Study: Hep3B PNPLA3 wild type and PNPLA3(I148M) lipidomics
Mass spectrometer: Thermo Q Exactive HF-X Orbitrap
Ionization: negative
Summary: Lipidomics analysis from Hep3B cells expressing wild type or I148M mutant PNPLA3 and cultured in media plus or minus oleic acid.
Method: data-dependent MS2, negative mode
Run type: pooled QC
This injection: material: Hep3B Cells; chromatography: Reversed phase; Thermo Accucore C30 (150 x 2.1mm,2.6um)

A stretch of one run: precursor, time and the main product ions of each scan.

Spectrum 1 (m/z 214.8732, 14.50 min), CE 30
64.0444 = 0.245
177.2157 = 0.299
203.0941 = 0.272
214.8707 = 1.000

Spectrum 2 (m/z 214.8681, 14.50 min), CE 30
62.0633 = 0.960
64.0146 = 0.794
82.0065 = 1.000
95.9576 = 0.809
96.0404 = 0.758
173.8582 = 0.945

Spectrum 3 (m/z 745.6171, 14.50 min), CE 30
140.0108 = 0.059
281.2484 = 1.000
282.2519 = 0.758
283.2641 = 0.337
284.2675 = 0.248

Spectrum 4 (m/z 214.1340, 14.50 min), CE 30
55.0635 = 0.911
57.9095 = 0.785
66.9980 = 0.838
71.9311 = 0.888
104.0297 = 0.883
113.9871 = 0.800
179.9408 = 0.824
197.9323 = 0.837
214.1339 = 1.000

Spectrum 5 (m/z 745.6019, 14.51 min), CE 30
140.0108 = 0.068
196.0369 = 0.045
281.2483 = 1.000
282.2518 = 0.774
283.2639 = 0.340
284.2674 = 0.267

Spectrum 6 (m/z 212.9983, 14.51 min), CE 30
168.9885 = 1.000

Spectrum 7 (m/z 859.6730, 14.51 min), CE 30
62.0858 = 0.043
168.0424 = 0.054
271.8291 = 0.040
281.2484 = 1.000
282.2518 = 0.638
302.8143 = 0.056
302.8379 = 0.101
309.2797 = 0.418
310.2834 = 0.331

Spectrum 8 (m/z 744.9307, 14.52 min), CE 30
140.0107 = 0.041
281.2484 = 1.000
282.2521 = 0.040
283.2640 = 0.318

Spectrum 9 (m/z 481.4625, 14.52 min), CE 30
145.0169 = 0.624
245.1527 = 0.679
276.0648 = 0.641
302.8357 = 1.000
390.1754 = 0.765
426.7073 = 0.720

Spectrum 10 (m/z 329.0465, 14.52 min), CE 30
50.4839 = 0.177
52.2849 = 0.157
52.9695 = 0.191
61.6269 = 0.191
69.8158 = 0.159
81.6967 = 0.177
102.7000 = 0.169
160.5588 = 0.188
169.5152 = 0.202
173.5881 = 0.201
212.4990 = 0.338
212.5125 = 1.000
246.6961 = 0.179
302.8374 = 0.207

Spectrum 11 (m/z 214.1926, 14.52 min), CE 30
51.0620 = 0.708
62.8913 = 0.926
141.8647 = 0.795
153.9111 = 0.912
199.0592 = 1.000

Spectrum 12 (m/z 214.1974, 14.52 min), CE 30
50.7341 = 0.700
51.4649 = 0.815
64.0563 = 0.796
72.8059 = 0.782
95.4736 = 0.819
169.9916 = 1.000

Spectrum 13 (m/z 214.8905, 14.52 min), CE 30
84.0632 = 0.845
124.9965 = 0.940
142.1418 = 1.000

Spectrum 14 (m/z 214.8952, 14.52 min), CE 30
52.9045 = 0.847
62.0893 = 1.000
70.2575 = 0.871
125.6542 = 0.756
173.9886 = 0.821
182.5907 = 0.938

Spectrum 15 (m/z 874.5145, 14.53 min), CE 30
98.9304 = 0.315
169.1563 = 0.308
198.8932 = 0.323
199.1481 = 0.344
217.0221 = 0.306
302.8394 = 1.000
330.1243 = 0.344
378.3062 = 0.282
419.0948 = 0.369
436.4395 = 0.364
491.7502 = 0.367
536.0978 = 0.354
573.5286 = 0.292
626.0236 = 0.322
702.6409 = 0.381
702.7126 = 0.333
725.4130 = 0.358
760.0851 = 0.339

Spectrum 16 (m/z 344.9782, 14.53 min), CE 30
51.0699 = 0.176
59.8880 = 0.187
62.0737 = 0.252
68.8910 = 0.219
255.8982 = 0.208
280.9830 = 0.634
302.8275 = 1.000
302.8448 = 0.291
331.0457 = 0.227

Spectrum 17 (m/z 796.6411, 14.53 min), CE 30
62.0733 = 0.279
64.9987 = 0.234
69.9623 = 0.275
78.9580 = 0.438
104.9058 = 0.268
111.8732 = 0.266
112.0784 = 0.304
168.0423 = 1.000
302.8290 = 0.969
365.3518 = 0.287
576.7466 = 0.271

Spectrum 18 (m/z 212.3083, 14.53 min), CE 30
51.9273 = 0.042
51.9441 = 0.047
117.1081 = 0.052
131.9770 = 0.041
168.9886 = 1.000
171.2026 = 0.048

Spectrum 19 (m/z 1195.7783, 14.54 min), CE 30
108.1278 = 0.276
116.8850 = 0.241
137.8241 = 0.238
161.0444 = 0.380
180.9598 = 0.239
196.8983 = 0.301
302.8243 = 1.000
563.9133 = 0.258
610.1071 = 0.297
689.0166 = 0.292
702.9634 = 0.380

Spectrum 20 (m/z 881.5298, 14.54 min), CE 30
62.0633 = 0.330
73.9028 = 0.270
111.8403 = 0.261
160.1686 = 0.262
216.9409 = 0.293
281.2474 = 0.346
302.8346 = 1.000
554.9637 = 0.276
645.4100 = 0.271
701.6463 = 0.385

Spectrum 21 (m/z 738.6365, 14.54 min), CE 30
62.0617 = 0.616
133.0304 = 0.525
191.1026 = 0.642
200.8338 = 0.497
302.8193 = 0.977
302.8384 = 1.000
376.2206 = 0.520
731.7256 = 0.613

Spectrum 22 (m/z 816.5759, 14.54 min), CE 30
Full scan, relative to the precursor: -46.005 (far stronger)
152.9951 = 0.309
179.1853 = 0.264
203.0393 = 0.297
217.2370 = 0.271
283.2638 = 0.659
302.8218 = 1.000
309.2807 = 0.339
403.7502 = 0.266
404.1383 = 0.359
511.8131 = 0.264
609.6531 = 0.342
702.9359 = 0.654
770.3807 = 0.296

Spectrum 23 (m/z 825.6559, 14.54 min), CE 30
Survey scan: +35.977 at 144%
86.9643 = 0.106
91.1103 = 0.096
103.0257 = 0.086
110.9848 = 0.097
111.0281 = 0.110
211.1626 = 0.231
211.1742 = 1.000
240.1052 = 0.117
263.9930 = 0.111
268.1512 = 0.104
302.8258 = 0.213
413.7175 = 0.100
440.6547 = 0.109
473.7036 = 0.111
526.7951 = 0.120
702.3364 = 0.104

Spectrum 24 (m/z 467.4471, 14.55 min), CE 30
52.9797 = 0.111
173.0459 = 0.111
211.1628 = 1.000
302.8346 = 0.250
467.4472 = 0.152

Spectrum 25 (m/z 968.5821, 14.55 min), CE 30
88.0381 = 0.423
112.9845 = 1.000
207.2408 = 0.480
215.7645 = 0.531
279.7900 = 0.637
328.1312 = 0.476
328.3969 = 0.461
393.8195 = 0.513
634.2682 = 0.571
871.4309 = 0.496
903.9907 = 0.526
937.2012 = 0.570
959.6148 = 0.567

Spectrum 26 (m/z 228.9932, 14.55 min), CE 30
68.9946 = 0.156
112.9095 = 0.057
112.9844 = 1.000
182.9878 = 0.535

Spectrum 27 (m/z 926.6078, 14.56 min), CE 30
65.0066 = 0.799
78.9030 = 0.807
89.0675 = 0.800
92.8890 = 0.796
112.9848 = 0.972
124.9522 = 0.836
339.0143 = 0.826
381.0249 = 0.858
400.3906 = 0.958
544.0818 = 0.840
577.8639 = 0.843
779.0803 = 1.000

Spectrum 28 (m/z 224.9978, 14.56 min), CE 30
62.0781 = 0.298
62.0797 = 0.257
73.0711 = 0.217
111.0052 = 0.955
150.0291 = 0.217
181.0080 = 0.456
210.9910 = 0.206
224.9989 = 1.000

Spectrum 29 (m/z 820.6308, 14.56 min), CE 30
100.9818 = 0.043
140.0108 = 0.095
196.0369 = 0.076
259.2427 = 0.117
302.8295 = 0.175
303.2328 = 1.000
337.3109 = 0.702
755.7661 = 0.041

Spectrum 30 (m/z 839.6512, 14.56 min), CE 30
68.8803 = 0.294
79.0771 = 0.282
92.0214 = 0.260
104.9490 = 0.294
184.1082 = 0.289
198.1040 = 0.283
228.0580 = 0.277
248.8986 = 0.262
302.8175 = 0.564
302.8390 = 1.000
416.8443 = 0.307
702.3588 = 0.490
746.0780 = 0.304

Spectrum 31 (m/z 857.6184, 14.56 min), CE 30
130.8437 = 0.275
168.0425 = 0.417
205.9215 = 0.219
237.8879 = 0.225
302.8269 = 1.000
311.8203 = 0.195
330.3587 = 0.240
352.2877 = 0.245
371.1407 = 0.235
402.9413 = 0.219
702.3754 = 0.306
797.6477 = 0.617

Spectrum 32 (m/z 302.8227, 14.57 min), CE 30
72.9957 = 0.782
125.0067 = 0.879
151.9451 = 0.866
235.0982 = 1.000

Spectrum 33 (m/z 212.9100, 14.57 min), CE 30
168.9885 = 1.000
192.9896 = 0.042

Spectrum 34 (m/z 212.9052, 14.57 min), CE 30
168.9885 = 1.000

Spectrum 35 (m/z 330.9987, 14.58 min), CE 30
111.9974 = 0.604
179.2189 = 0.615
188.9969 = 0.699
302.8331 = 1.000
305.0000 = 0.628

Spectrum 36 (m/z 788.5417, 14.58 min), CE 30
62.0834 = 0.249
67.0981 = 0.223
86.9842 = 0.215
95.8784 = 0.196
234.1571 = 0.178
283.2651 = 0.236
302.8282 = 1.000
352.8465 = 0.206
449.6749 = 0.247
467.9793 = 0.222
702.8143 = 0.291

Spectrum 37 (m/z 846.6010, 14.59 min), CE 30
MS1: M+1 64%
133.0545 = 0.458
195.1177 = 0.449
302.8181 = 0.958
302.8406 = 1.000
377.4215 = 0.469
458.4006 = 0.407
612.8081 = 0.540
715.4891 = 0.434

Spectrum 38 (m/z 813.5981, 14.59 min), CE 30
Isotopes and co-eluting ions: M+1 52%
110.1046 = 0.321
112.9845 = 1.000
148.0057 = 0.365
151.9805 = 0.323
211.1718 = 0.374
281.2484 = 0.613
282.2517 = 0.376
302.8202 = 0.736
302.8398 = 0.849
416.4782 = 0.337
438.7900 = 0.422
667.6196 = 0.421
675.6271 = 0.411

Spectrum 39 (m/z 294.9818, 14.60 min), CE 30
84.0062 = 0.219
112.9846 = 0.401
135.1526 = 0.221
170.0763 = 0.217
213.0652 = 1.000
213.0780 = 0.430
230.9861 = 0.527
246.1456 = 0.216

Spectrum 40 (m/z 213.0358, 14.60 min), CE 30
118.9232 = 0.055
168.9885 = 1.000

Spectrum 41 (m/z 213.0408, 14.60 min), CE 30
118.9230 = 0.041
168.9886 = 1.000

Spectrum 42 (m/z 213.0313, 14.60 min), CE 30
124.1080 = 0.042
168.9885 = 1.000

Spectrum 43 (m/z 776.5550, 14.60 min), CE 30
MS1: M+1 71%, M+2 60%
82.9569 = 0.231
178.8690 = 0.195
205.8691 = 0.211
210.2456 = 0.260
211.9336 = 0.232
234.1544 = 0.222
278.1749 = 0.232
301.2168 = 0.305
302.8279 = 1.000
437.7903 = 0.247
452.0076 = 0.261
702.2046 = 0.408
736.1650 = 0.235
763.4280 = 0.215

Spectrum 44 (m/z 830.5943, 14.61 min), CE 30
58.0633 = 0.174
78.9580 = 0.193
141.0583 = 0.164
168.0423 = 0.409
204.0091 = 0.156
253.9583 = 0.184
281.2476 = 1.000
286.0100 = 0.181
302.8208 = 0.577
302.8418 = 0.256
345.0685 = 0.153
373.7709 = 0.187
374.4266 = 0.170
406.4190 = 0.178
408.8920 = 0.199
581.7756 = 0.177
703.2765 = 0.309
770.6268 = 0.805

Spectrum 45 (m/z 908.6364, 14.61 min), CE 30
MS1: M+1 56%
145.1473 = 0.249
146.1912 = 0.266
293.3492 = 0.268
302.8224 = 1.000
302.8433 = 0.450
336.6875 = 0.266
394.4715 = 0.257
475.0083 = 0.268
485.0461 = 0.264
702.1246 = 0.367
727.7664 = 0.258
851.9332 = 0.288
873.1205 = 0.311
874.7862 = 0.327

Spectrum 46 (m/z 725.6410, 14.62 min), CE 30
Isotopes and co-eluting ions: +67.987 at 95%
71.0345 = 0.092
78.9213 = 0.086
150.1900 = 0.092
210.9703 = 0.222
210.9815 = 1.000
218.0626 = 0.088
302.8344 = 0.271
315.2989 = 0.101
402.4047 = 0.100
421.7834 = 0.098
457.2159 = 0.105
642.1174 = 0.105
645.8564 = 0.109
646.6251 = 0.087

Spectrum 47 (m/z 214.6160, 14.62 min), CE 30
62.0927 = 1.000
130.1245 = 0.805
136.1414 = 0.661

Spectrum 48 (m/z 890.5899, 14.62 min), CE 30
62.0923 = 0.337
66.0262 = 0.366
89.1084 = 0.429
116.0374 = 0.351
129.1310 = 0.354
152.9946 = 0.387
302.8212 = 1.000
302.8440 = 0.845
339.3255 = 0.439
495.1213 = 0.492
597.1608 = 0.423
703.1623 = 0.481
741.5798 = 0.380
763.4703 = 0.495

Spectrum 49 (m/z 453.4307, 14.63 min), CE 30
85.9715 = 0.174
100.9720 = 0.158
211.2475 = 0.704
211.2631 = 1.000
249.9192 = 0.214
251.0732 = 0.210
277.8167 = 0.181
302.8252 = 0.443
331.3228 = 0.213
346.3866 = 0.205
377.4431 = 0.196
453.4310 = 0.269

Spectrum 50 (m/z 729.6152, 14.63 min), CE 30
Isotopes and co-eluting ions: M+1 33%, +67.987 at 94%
108.9751 = 0.390
116.9988 = 0.383
160.1885 = 0.423
207.8340 = 0.420
246.2905 = 0.393
302.8234 = 1.000
302.8433 = 0.510
326.1557 = 0.413
442.1962 = 0.442
701.8497 = 0.622

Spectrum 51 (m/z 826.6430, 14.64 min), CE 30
65.0347 = 0.261
101.9192 = 0.247
119.0013 = 0.273
121.8711 = 0.262
179.9061 = 0.266
232.7973 = 0.308
302.8248 = 1.000
771.3506 = 0.322

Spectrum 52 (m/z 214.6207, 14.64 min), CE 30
88.0710 = 0.874
170.1395 = 0.911
182.0322 = 1.000
199.9913 = 0.985
213.0128 = 0.915

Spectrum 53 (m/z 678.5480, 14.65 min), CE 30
51.7104 = 0.171
62.0914 = 0.253
65.7440 = 0.181
74.4766 = 0.188
74.7134 = 0.195
79.5720 = 0.157
101.5597 = 0.172
112.9846 = 0.263
141.6964 = 0.184
207.6258 = 0.210
261.6273 = 0.172
302.8307 = 1.000
307.5932 = 0.212

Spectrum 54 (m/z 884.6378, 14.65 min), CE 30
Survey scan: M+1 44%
61.9894 = 0.262
140.1451 = 0.237
211.9516 = 1.000
211.9644 = 0.629
302.8382 = 0.383
361.9916 = 0.242
520.2441 = 0.230
680.9759 = 0.216
695.3143 = 0.232
783.2875 = 0.272
802.7385 = 0.225
870.4559 = 0.240

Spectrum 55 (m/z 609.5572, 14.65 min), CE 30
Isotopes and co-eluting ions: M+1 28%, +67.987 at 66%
53.0471 = 0.412
134.9993 = 0.438
163.1311 = 0.442
215.0039 = 1.000
215.0147 = 0.937
275.2318 = 0.465
280.6947 = 0.597
288.8422 = 0.493
393.9723 = 0.530

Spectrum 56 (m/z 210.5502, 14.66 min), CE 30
62.9383 = 0.594
97.9928 = 0.549
112.9843 = 1.000
167.1067 = 0.682

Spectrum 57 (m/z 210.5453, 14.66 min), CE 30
55.8524 = 0.462
58.1536 = 0.413
61.7753 = 0.406
61.9532 = 0.507
92.4863 = 0.484
112.9843 = 1.000
160.5596 = 0.583
169.7731 = 0.404
188.4850 = 0.452
194.2592 = 0.436

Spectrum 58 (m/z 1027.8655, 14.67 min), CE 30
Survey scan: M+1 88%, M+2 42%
80.0608 = 0.630
147.1868 = 1.000
171.1415 = 0.913
178.9654 = 0.912
189.8947 = 0.738
190.9842 = 0.734
191.8467 = 0.979
334.9008 = 0.800
397.0635 = 0.790
594.4388 = 0.787
609.5679 = 0.852

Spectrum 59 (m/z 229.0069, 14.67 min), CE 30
54.0489 = 0.053
68.9945 = 0.172
70.9542 = 0.056
82.1090 = 0.056
89.9961 = 0.049
112.9844 = 1.000
132.9905 = 0.058
157.1615 = 0.047
182.9878 = 0.377

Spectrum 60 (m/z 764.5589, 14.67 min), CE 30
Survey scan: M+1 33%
60.0013 = 0.225
62.0525 = 0.308
103.0253 = 0.233
157.0952 = 0.235
189.1734 = 0.227
249.8793 = 0.253
271.3275 = 0.257
274.1018 = 0.285
302.8248 = 1.000
303.2326 = 0.521
544.7219 = 0.280
701.5569 = 0.357
